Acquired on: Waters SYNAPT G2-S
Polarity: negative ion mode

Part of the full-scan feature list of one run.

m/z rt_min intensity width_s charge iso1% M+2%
216.123 3.65 2.9e4 5 1 10 -
277.127 3.65 1.7e4 5 1 13 -
116.035 3.65 8.2e3 5 - - -
417.114 3.70 2.7e5 5 1 17 3
835.232 3.70 5.7e4 5 1 37 10
857.214 3.70 8.9e3 5 - - -
439.096 3.70 4.9e3 5 - - -
636.166 3.70 4.7e3 5 1 29 12
204.065 3.75 7.4e5 4 1 9 1
160.076 3.75 2.5e5 4 1 8 1
431.117 3.75 4.5e4 5 1 21 3
103.055 3.75 1.9e4 4 1 10 -
130.066 3.75 1.9e4 4 1 8 -
132.081 3.75 1.5e4 5 1 8 -
117.070 3.75 9.8e3 4 1 8 -
245.011 3.75 9.7e3 21 - - -
652.152 3.75 9.1e3 5 1 29 -
355.100 3.75 7.0e3 4 - - -
289.163 3.75 5.3e3 5 - - -
447.088 3.76 2.3e4 5 1 19 8
389.213 3.76 2.0e4 4 1 17 4
295.127 3.78 2.6e4 4 1 15 -
187.006 3.78 5.3e3 32 1 10 7
644.165 3.80 6.7e3 4 - - -
865.205 3.80 4.6e3 4 1 36 17
417.114 3.83 7.2e5 6 1 18 3
835.233 3.83 2.6e5 5 1 39 9
857.214 3.83 2.2e4 6 1 42 12
175.024 3.83 6.3e3 7 1 11 -
203.001 3.85 2.2e4 24 1 9 5
433.109 3.88 1.2e4 5 1 27 -
321.152 3.88 4.7e3 6 - - -
254.138 3.90 2.3e4 6 1 15 -
383.167 3.90 1.7e4 5 1 20 -
401.177 3.90 5.2e3 6 1 22 -
505.092 3.96 1.3e4 5 1 22 5
187.097 4.03 1.0e5 6 1 7 -
125.097 4.03 1.4e4 6 1 7 -
209.078 4.03 1.2e4 6 1 14 -
237.123 4.08 2.8e4 5 1 12 5
341.121 4.08 1.5e4 5 1 15 -
203.128 4.08 7.7e3 6 1 11 -
195.113 4.08 5.7e3 5 - - -
485.161 4.10 1.5e4 4 1 23 5
263.127 4.18 6.1e3 4 1 20 -
387.162 4.20 9.2e3 5 1 17 5
489.135 4.20 7.0e3 5 1 21 -
214.107 4.20 4.5e3 6 1 12 -
361.183 4.24 6.1e3 9 1 16 -
194.081 4.26 4.6e3 5 - - -
269.044 4.28 9.4e4 4 1 13 2
268.063 4.30 9.7e3 21 1 15 -
903.280 4.30 7.8e3 4 1 50 14
385.183 4.31 1.6e5 5 1 16 3
771.370 4.31 8.7e3 4 1 41 -
433.109 4.35 4.9e3 5 1 24 -
270.133 4.36 4.8e3 7 1 14 -
345.116 4.36 4.6e3 5 - - -
189.113 4.38 1.6e4 5 1 8 -
203.128 4.46 4.5e3 4 - - -
279.133 4.50 1.5e4 4 1 15 3
269.138 4.50 1.1e4 4 1 14 -
447.125 4.51 6.7e3 5 1 26 5
336.140 4.51 5.1e3 5 - - -
268.154 4.53 4.0e5 4 1 11 1
537.312 4.53 4.5e4 4 1 27 5
559.294 4.53 2.0e4 4 1 25 -
477.253 4.56 6.1e3 5 1 26 -
186.113 4.58 1.2e5 5 1 8 1
395.213 4.58 1.2e4 5 - - -
267.158 4.66 5.7e3 4 - - -
263.127 4.68 6.2e3 5 1 17 -
225.076 4.70 9.1e3 4 1 15 -
261.112 4.70 8.8e3 5 1 15 -
387.199 4.71 5.1e3 5 1 17 -
361.147 4.71 4.7e3 5 1 16 -
488.154 4.83 5.1e3 6 1 25 16
264.072 4.86 6.2e3 5 1 15 10
373.183 4.88 1.3e5 5 1 15 3
747.370 4.88 1.6e4 4 1 35 11
433.203 4.88 1.0e4 5 1 25 5
441.169 4.88 8.6e3 5 1 19 4
769.352 4.88 6.8e3 4 1 35 -
263.127 4.91 5.9e3 4 1 21 -
240.123 4.93 9.0e3 5 1 12 -
323.113 4.98 2.7e4 6 1 13 4
155.107 4.98 1.2e4 5 1 11 -
387.198 4.98 7.9e3 6 1 19 -
259.095 5.01 1.5e4 4 1 17 2
387.161 5.04 1.0e4 5 1 18 -
266.137 5.11 5.4e3 5 - - -
383.166 5.18 2.4e4 7 1 20 4
203.127 5.18 6.5e3 6 1 15 -
452.189 5.19 6.5e3 5 1 20 8
348.998 5.21 1.2e4 32 - - -
186.112 5.36 9.0e3 6 1 11 -
203.127 5.38 1.1e4 5 1 9 -
253.048 5.43 4.9e4 4 1 13 -
449.102 5.43 1.5e4 6 1 24 3
155.107 5.46 1.1e4 5 1 10 -
199.096 5.46 5.7e3 5 1 15 -
221.078 5.46 4.9e3 5 - - -
255.064 5.48 1.2e4 6 1 15 -
371.076 5.48 9.9e3 6 1 20 -
301.126 5.58 5.8e3 5 - - -
385.182 5.59 2.0e4 4 1 18 4
375.162 5.61 1.8e4 4 1 18 -
443.092 5.64 1.3e4 6 1 23 5
153.018 5.68 1.8e4 33 - - -
155.107 5.68 1.4e4 5 - - -
199.096 5.68 7.8e3 5 - - -
449.102 5.71 4.9e3 5 1 28 -
387.161 5.72 2.2e4 3 1 18 -
198.112 5.72 1.0e4 8 1 14 -
467.207 5.74 1.3e4 4 1 19 -
421.202 5.74 7.7e3 4 1 21 -
333.004 5.78 2.6e5 13 1 12 3
253.048 5.78 9.1e4 13 1 13 2
391.192 5.81 4.9e3 4 1 12 -
419.223 5.83 5.4e3 6 - - -
269.173 5.83 4.7e3 4 - - -
201.112 5.84 1.5e5 5 1 8 -
139.112 5.84 1.1e4 5 1 8 -
198.112 5.84 8.8e3 5 - - -
223.093 5.84 8.1e3 5 - - -
703.355 5.86 2.2e4 6 1 37 9
256.153 5.86 8.8e3 4 - - -
283.058 5.86 7.8e3 11 1 19 15
445.108 5.86 5.5e3 5 - - -
363.014 5.89 2.7e4 11 1 15 6
335.019 5.91 6.5e3 11 - - -
445.202 5.91 6.2e3 5 - - -
290.997 5.92 8.1e3 11 1 14 9
439.181 5.92 5.9e3 3 - - -
473.102 5.92 4.5e3 3 - - -
201.112 5.94 1.8e5 4 1 8 1
139.112 5.94 1.1e4 4 - - -
433.108 5.96 1.5e5 3 1 18 3
487.081 5.96 1.4e4 4 1 28 -
337.035 5.96 1.3e4 13 1 16 6
257.080 5.96 9.4e3 4 1 12 -
175.024 5.96 4.5e3 4 - - -
431.186 5.98 8.5e3 4 1 21 -
387.198 5.99 3.5e4 7 1 17 -
360.144 5.99 8.3e3 6 1 19 8
413.213 5.99 7.1e3 4 - - -
415.192 6.01 5.5e3 4 1 34 -
513.063 6.01 4.6e3 13 1 21 12
389.213 6.04 3.6e4 4 1 18 -
465.191 6.09 1.1e4 3 - - -
333.004 6.21 1.1e4 10 1 18 6
401.213 6.21 9.3e3 4 - - -
242.138 6.21 9.0e3 6 - - -
286.163 6.26 3.9e4 7 - - -
408.162 6.26 3.4e4 4 - - -
401.176 6.26 5.4e3 7 - - -
415.192 6.27 9.6e3 5 - - -
360.145 6.27 8.9e3 6 1 19 -
271.059 6.27 7.9e3 3 1 13 -
303.142 6.29 3.7e5 4 1 11 -
348.999 6.29 7.5e3 11 1 15 7
355.136 6.31 9.1e4 3 - - -
203.128 6.31 7.8e3 3 - - -
198.112 6.32 1.2e4 4 - - -
461.103 6.34 8.2e3 3 - - -
331.136 6.36 9.2e3 4 1 20 -
525.226 6.36 7.5e3 4 1 34 7
415.192 6.39 2.0e5 5 1 16 3
387.162 6.39 7.8e3 6 - - -
269.043 6.41 2.8e4 5 1 15 -
337.035 6.44 6.0e4 7 1 14 6
290.140 6.44 1.6e4 4 - - -
302.103 6.46 1.5e4 6 1 13 -
459.087 6.46 1.4e4 7 1 24 -
401.212 6.46 7.1e3 6 - - -
415.228 6.49 8.3e3 7 - - -
719.300 6.49 5.6e3 3 2 64 -
487.081 6.51 1.1e4 4 - - -
253.142 6.51 6.7e3 3 - - -
321.041 6.52 4.6e5 12 1 12 4
569.324 6.52 7.9e4 4 - - -
329.157 6.52 5.4e4 3 1 15 2
1087.478 6.52 1.3e4 4 - - -
892.373 6.52 6.0e3 3 - - -
955.438 6.54 1.2e4 3 1 52 -
401.177 6.54 5.5e3 3 - - -
305.157 6.56 9.1e3 3 1 18 3
377.066 6.56 6.6e3 8 1 25 -
351.050 6.58 1.1e4 8 1 17 7
212.128 6.58 7.8e3 4 - - -
263.003 6.58 4.8e3 11 1 8 11
387.198 6.59 3.1e4 5 1 20 4
383.166 6.59 3.0e4 5 1 17 -
371.130 6.59 1.7e4 4 - - -
317.157 6.59 5.8e3 4 - - -
355.136 6.59 4.9e3 5 - - -
327.214 6.64 1.2e4 5 1 17 -
183.101 6.64 8.6e3 3 - - -
431.128 6.66 8.8e3 3 - - -
401.213 6.66 5.9e3 7 1 23 -
244.153 6.67 2.5e4 3 1 13 -
415.228 6.67 9.9e3 5 - - -
201.112 6.67 6.8e3 4 - - -
116.034 6.67 4.8e3 3 - - -
348.998 6.69 1.3e5 9 1 13 5
269.043 6.69 5.8e4 9 1 13 2
229.016 6.69 1.3e4 12 1 10 6
222.112 6.69 5.6e3 3 - - -
481.201 6.71 1.3e4 3 1 28 7
224.127 6.72 6.4e3 4 1 13 -
415.192 6.74 9.1e3 4 1 20 -
351.144 6.76 8.3e3 4 - - -
401.212 6.76 6.7e3 5 1 23 -
317.157 6.78 3.6e4 4 - - -
553.329 6.78 1.0e4 6 1 34 -
461.137 6.80 6.4e3 4 - - -
329.229 6.82 3.5e4 5 1 16 -
337.034 6.86 1.1e4 10 1 19 -
379.171 6.87 1.3e4 4 1 21 -
226.143 6.87 5.0e3 5 1 15 -
224.127 6.89 1.7e4 4 - - -
214.143 6.91 7.8e3 3 - - -
327.214 6.91 4.9e3 10 1 18 -
353.029 6.92 3.2e4 9 1 15 4
273.074 6.92 6.2e3 9 1 18 -
316.119 6.96 4.6e3 9 1 20 4
343.172 7.02 2.6e4 3 - - -
277.142 7.07 1.5e4 4 1 18 -
319.172 7.07 1.1e4 3 - - -
957.488 7.09 6.8e3 3 - - -
266.137 7.14 1.8e4 4 - - -
941.494 7.17 5.0e4 5 1 45 15
987.499 7.17 4.2e4 5 1 45 -
393.186 7.17 6.7e3 6 1 22 -
233.093 7.22 7.1e3 10 1 10 -
363.013 7.26 1.9e4 7 1 17 6
912.488 7.26 1.6e4 3 1 25 -
283.058 7.27 4.6e3 9 1 16 -
514.276 7.29 3.7e4 9 1 25 9
407.274 7.32 2.1e4 5 - - -
347.019 7.35 1.6e4 7 1 16 3
345.187 7.35 5.2e3 5 - - -
371.203 7.39 1.7e5 3 1 16 -
439.188 7.39 5.1e3 3 - - -
1113.526 7.44 5.7e3 5 1 63 26
251.126 7.51 1.9e4 8 1 14 2
379.008 7.55 2.2e4 9 1 15 -
347.203 7.55 7.7e3 5 - - -
299.053 7.55 7.6e3 9 1 19 3
365.029 7.60 5.4e3 7 1 17 -
313.235 7.79 7.7e3 4 1 17 3
385.218 7.80 3.9e4 3 1 17 -
363.013 7.90 5.2e3 9 1 22 6
335.055 7.92 1.8e4 8 1 17 4
265.142 7.92 5.0e3 8 1 15 -
330.134 7.95 4.6e3 10 1 20 9
564.322 8.22 1.2e4 4 - - -
476.272 8.32 3.0e4 3 1 24 -
564.323 8.34 1.0e5 3 1 26 4
504.303 8.34 2.7e4 3 1 23 -
295.226 8.37 9.5e3 5 1 17 -
295.224 8.39 8.8e3 11 1 18 -
344.150 8.40 9.0e3 12 1 17 5
540.323 8.59 7.0e4 4 1 23 4
480.303 8.59 2.1e4 4 1 25 -
452.272 8.59 5.4e3 3 - - -
566.338 8.72 1.6e4 4 1 28 -
506.318 8.72 4.7e3 4 - - -
526.344 8.77 1.9e4 6 - - -
466.324 8.77 7.4e3 7 1 31 -
299.257 8.92 5.0e3 3 1 14 -
361.198 9.18 8.2e3 4 1 20 -
347.183 9.18 7.2e3 11 1 21 3
568.354 9.22 5.6e3 3 - - -
377.139 9.27 8.7e3 3 - - -
327.125 9.42 1.1e4 4 1 27 -
353.139 9.47 1.9e4 3 1 23 5
361.199 9.47 1.3e4 8 - - -
379.154 9.58 1.3e5 4 1 25 -
279.231 9.58 6.1e4 4 - - -
333.167 9.58 2.4e4 4 1 20 2
351.214 9.60 6.0e3 5 1 24 -
341.139 9.69 4.5e3 5 1 23 -
355.154 9.95 4.3e4 3 1 27 6
381.169 10.00 4.9e4 4 1 27 7
281.246 10.00 7.9e3 4 1 24 -
317.172 10.57 2.0e4 10 1 18 3
383.184 10.65 1.9e4 5 1 25 7
265.146 10.90 4.8e4 7 1 12 4
331.188 10.91 7.8e3 10 1 19 4
309.171 11.21 1.3e4 8 1 19 8
353.197 11.45 7.2e3 7 1 17 5
421.223 11.65 9.4e3 10 1 22 4
293.177 11.68 2.5e4 9 1 15 4
311.166 11.96 8.7e3 19 1 19 7
337.202 12.08 4.9e3 11 1 16 12
325.180 12.61 7.5e3 24 - - -
199.996 13.31 7.1e4 4 2 18 -
321.041 13.31 5.6e4 4 1 13 -
422.978 13.31 3.1e4 4 1 14 4
438.952 13.31 1.7e4 4 1 14 -
400.997 13.31 1.3e4 4 1 14 -
218.996 13.31 1.1e4 4 - - -
173.997 13.31 9.7e3 4 - - -
204.980 13.31 9.4e3 3 - - -
213.975 13.31 9.2e3 4 2 17 -
200.994 13.31 8.9e3 3 - - -
207.993 13.31 6.6e3 3 - - -
320.033 13.31 5.8e3 4 - - -
215.990 13.31 5.0e3 4 - - -
205.978 13.31 4.6e3 3 - - -
112.985 13.34 4.8e3 3 - - -
174.955 13.41 1.1e4 8 1 2 -
304.911 13.41 6.2e3 5 - - -
